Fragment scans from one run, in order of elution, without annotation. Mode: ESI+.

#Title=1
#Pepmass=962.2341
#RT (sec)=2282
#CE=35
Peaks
mz[504.327]=115 mz[625.097]=126 mz[944.716]=954 mz[949.741]=999
END

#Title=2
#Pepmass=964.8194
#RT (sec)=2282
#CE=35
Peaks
mz[404.736]=999 mz[496.891]=102 mz[730.123]=92 mz[887.019]=217 mz[945.797]=568
END

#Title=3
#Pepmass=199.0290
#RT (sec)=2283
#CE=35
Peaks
mz[68.976]=218 mz[80.901]=81 mz[82.949]=159 mz[86.021]=66 mz[93.069]=114 mz[95.059]=150
mz[96.916]=479 mz[97.908]=94 mz[106.855]=73 mz[111.885]=34 mz[114.006]=52 mz[121.055]=334
mz[122.036]=27 mz[123.132]=106 mz[125.088]=136 mz[126.859]=55 mz[127.998]=39 mz[135.045]=31
mz[139.017]=38 mz[158.034]=999 mz[162.940]=68 mz[180.090]=100 mz[181.036]=686
END

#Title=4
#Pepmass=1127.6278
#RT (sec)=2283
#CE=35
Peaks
mz[996.212]=999
END

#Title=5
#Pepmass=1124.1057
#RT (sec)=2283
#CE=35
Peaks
mz[563.568]=377 mz[889.997]=738 mz[992.298]=999
END

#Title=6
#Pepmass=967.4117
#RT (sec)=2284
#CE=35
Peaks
mz[338.799]=999 mz[535.366]=997
END

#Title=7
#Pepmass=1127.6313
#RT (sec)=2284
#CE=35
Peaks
mz[355.198]=564 mz[951.629]=825 mz[1049.036]=999
END

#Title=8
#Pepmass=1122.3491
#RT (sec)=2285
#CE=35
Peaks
mz[431.884]=372 mz[567.280]=548 mz[666.322]=456 mz[878.252]=999 mz[890.181]=742 mz[989.843]=104
END

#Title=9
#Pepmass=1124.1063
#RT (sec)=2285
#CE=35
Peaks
mz[309.270]=999 mz[328.161]=465 mz[830.553]=771 mz[892.414]=323 mz[990.224]=376 mz[1105.690]=202
END

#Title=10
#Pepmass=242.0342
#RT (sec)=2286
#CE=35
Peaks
mz[174.000]=23 mz[181.969]=22 mz[200.909]=999 mz[213.993]=20 mz[224.086]=43
END

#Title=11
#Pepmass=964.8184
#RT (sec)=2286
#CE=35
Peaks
mz[608.335]=999
END

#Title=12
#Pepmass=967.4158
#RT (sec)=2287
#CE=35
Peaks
mz[657.477]=631 mz[868.177]=999 mz[917.228]=375
END

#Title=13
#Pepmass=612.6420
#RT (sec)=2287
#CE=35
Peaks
mz[282.289]=73 mz[323.377]=54 mz[395.442]=285 mz[488.857]=895 mz[507.509]=270 mz[529.702]=136
mz[533.638]=701 mz[537.689]=157 mz[543.928]=391 mz[556.271]=80 mz[592.244]=999 mz[597.322]=200
mz[598.903]=196 mz[603.156]=923
END

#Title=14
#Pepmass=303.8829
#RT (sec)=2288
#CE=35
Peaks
mz[209.138]=23 mz[218.933]=69 mz[241.166]=23 mz[254.828]=23 mz[262.908]=999 mz[283.346]=25
mz[285.278]=77 mz[286.252]=38
END

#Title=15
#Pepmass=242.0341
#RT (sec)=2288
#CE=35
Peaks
mz[109.035]=28 mz[110.056]=58 mz[157.190]=46 mz[158.023]=59 mz[165.105]=25 mz[196.186]=45
mz[197.997]=27 mz[200.906]=999 mz[202.056]=39 mz[204.999]=25 mz[209.823]=172 mz[214.050]=43
mz[218.837]=59 mz[223.915]=252
END

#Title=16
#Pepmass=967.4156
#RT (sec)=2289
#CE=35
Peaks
mz[818.066]=999 mz[881.731]=915
END

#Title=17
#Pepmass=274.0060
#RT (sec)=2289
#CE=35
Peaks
mz[120.042]=266 mz[121.004]=102 mz[124.976]=110 mz[136.857]=70 mz[147.106]=91 mz[161.090]=58
mz[163.024]=273 mz[168.895]=70 mz[199.095]=155 mz[203.225]=172 mz[203.990]=27 mz[210.852]=223
mz[215.176]=80 mz[217.175]=243 mz[222.227]=35 mz[225.238]=42 mz[229.093]=142 mz[230.108]=294
mz[232.137]=806 mz[233.107]=340 mz[239.158]=50 mz[244.894]=31 mz[250.842]=153 mz[255.188]=155
mz[256.052]=999 mz[256.990]=533 mz[265.323]=371
END

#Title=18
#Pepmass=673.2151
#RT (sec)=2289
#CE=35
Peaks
mz[411.114]=999 mz[603.949]=178 mz[626.828]=424 mz[655.281]=673
END

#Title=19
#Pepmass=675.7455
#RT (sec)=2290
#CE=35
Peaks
mz[629.926]=103 mz[657.387]=999
END

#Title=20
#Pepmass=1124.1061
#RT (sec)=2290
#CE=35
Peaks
mz[992.260]=999
END

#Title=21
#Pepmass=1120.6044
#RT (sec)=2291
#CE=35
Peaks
mz[877.974]=265 mz[990.070]=607 mz[1102.011]=108 mz[1112.991]=999
END

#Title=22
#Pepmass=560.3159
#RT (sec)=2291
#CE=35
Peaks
mz[215.938]=246 mz[455.795]=325 mz[479.047]=317 mz[486.713]=350 mz[496.275]=203 mz[518.370]=896
mz[537.460]=533 mz[539.120]=999 mz[546.880]=169 mz[552.165]=956
END

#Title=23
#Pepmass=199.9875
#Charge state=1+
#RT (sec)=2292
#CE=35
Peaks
mz[158.917]=999
END

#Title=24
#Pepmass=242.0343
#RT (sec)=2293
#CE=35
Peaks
mz[112.908]=35 mz[157.076]=100 mz[178.038]=41 mz[184.030]=38 mz[192.820]=66 mz[198.126]=24
mz[200.929]=999 mz[210.164]=212 mz[214.118]=130 mz[224.079]=505 mz[225.247]=55
END

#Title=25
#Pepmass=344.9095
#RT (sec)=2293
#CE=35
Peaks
mz[147.110]=104 mz[156.882]=198 mz[245.011]=187 mz[285.009]=307 mz[287.339]=97 mz[304.081]=155
mz[321.743]=381 mz[327.246]=999
END

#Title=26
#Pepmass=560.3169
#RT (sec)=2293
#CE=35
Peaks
mz[219.276]=148 mz[359.707]=329 mz[437.204]=175 mz[470.888]=85 mz[501.541]=543 mz[518.912]=733
mz[521.559]=445 mz[523.967]=82 mz[524.728]=116 mz[529.839]=999 mz[530.585]=215 mz[543.452]=136
mz[551.395]=423
END

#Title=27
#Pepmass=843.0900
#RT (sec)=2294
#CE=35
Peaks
mz[826.657]=999
END

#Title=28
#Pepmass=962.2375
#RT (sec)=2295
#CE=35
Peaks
mz[367.007]=249 mz[641.852]=87 mz[774.441]=944 mz[775.539]=999 mz[884.078]=129 mz[894.851]=263
mz[933.356]=473 mz[943.632]=585
END

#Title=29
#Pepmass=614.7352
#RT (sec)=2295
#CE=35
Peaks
mz[219.480]=999 mz[485.439]=333 mz[596.842]=540
END

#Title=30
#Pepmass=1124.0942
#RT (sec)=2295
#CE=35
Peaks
mz[567.625]=354 mz[892.220]=232 mz[1081.341]=999
END

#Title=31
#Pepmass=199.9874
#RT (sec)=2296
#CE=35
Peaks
mz[98.068]=27 mz[100.046]=25 mz[114.907]=81 mz[128.050]=42 mz[142.107]=21 mz[158.913]=999
mz[160.088]=21 mz[181.031]=21
END

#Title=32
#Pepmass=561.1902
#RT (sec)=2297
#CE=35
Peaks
mz[247.179]=999 mz[356.955]=168 mz[391.445]=309 mz[464.715]=451 mz[468.314]=125 mz[508.744]=390
mz[518.930]=714 mz[525.087]=125 mz[529.000]=482 mz[545.996]=373
END

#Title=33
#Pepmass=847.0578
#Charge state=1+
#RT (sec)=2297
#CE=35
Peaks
mz[681.132]=999 mz[788.782]=449
END

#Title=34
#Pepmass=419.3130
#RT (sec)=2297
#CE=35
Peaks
mz[126.959]=275 mz[150.872]=75 mz[182.910]=57 mz[265.103]=308 mz[275.212]=99 mz[293.117]=314
mz[313.017]=100 mz[356.185]=69 mz[375.320]=49 mz[378.036]=999 mz[383.369]=295 mz[396.277]=379
mz[397.035]=234 mz[399.180]=840 mz[400.850]=929
END

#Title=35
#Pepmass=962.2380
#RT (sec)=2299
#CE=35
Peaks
mz[513.883]=69 mz[516.132]=401 mz[721.427]=143 mz[854.934]=293 mz[884.843]=525 mz[888.181]=494
mz[918.839]=262 mz[929.958]=999 mz[935.550]=48
END

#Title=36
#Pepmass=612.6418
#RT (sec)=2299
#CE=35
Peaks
mz[524.319]=359 mz[536.224]=697 mz[595.253]=999
END

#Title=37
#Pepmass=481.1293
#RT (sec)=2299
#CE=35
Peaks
mz[147.148]=254 mz[207.248]=334 mz[240.032]=436 mz[377.421]=363 mz[394.204]=999 mz[424.981]=155
mz[437.773]=103 mz[452.721]=245 mz[466.089]=371
END

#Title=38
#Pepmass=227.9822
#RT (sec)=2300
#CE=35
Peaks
mz[167.981]=24 mz[186.855]=999
END

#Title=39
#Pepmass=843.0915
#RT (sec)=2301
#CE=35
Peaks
mz[677.791]=129 mz[834.251]=999
END

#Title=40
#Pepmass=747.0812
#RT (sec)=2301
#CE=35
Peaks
mz[431.269]=195 mz[692.992]=254 mz[704.686]=999 mz[728.429]=474
END

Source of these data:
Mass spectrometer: LTQ-FT (Thermo Fisher Scientific)
Sample: a blank or control run
Study: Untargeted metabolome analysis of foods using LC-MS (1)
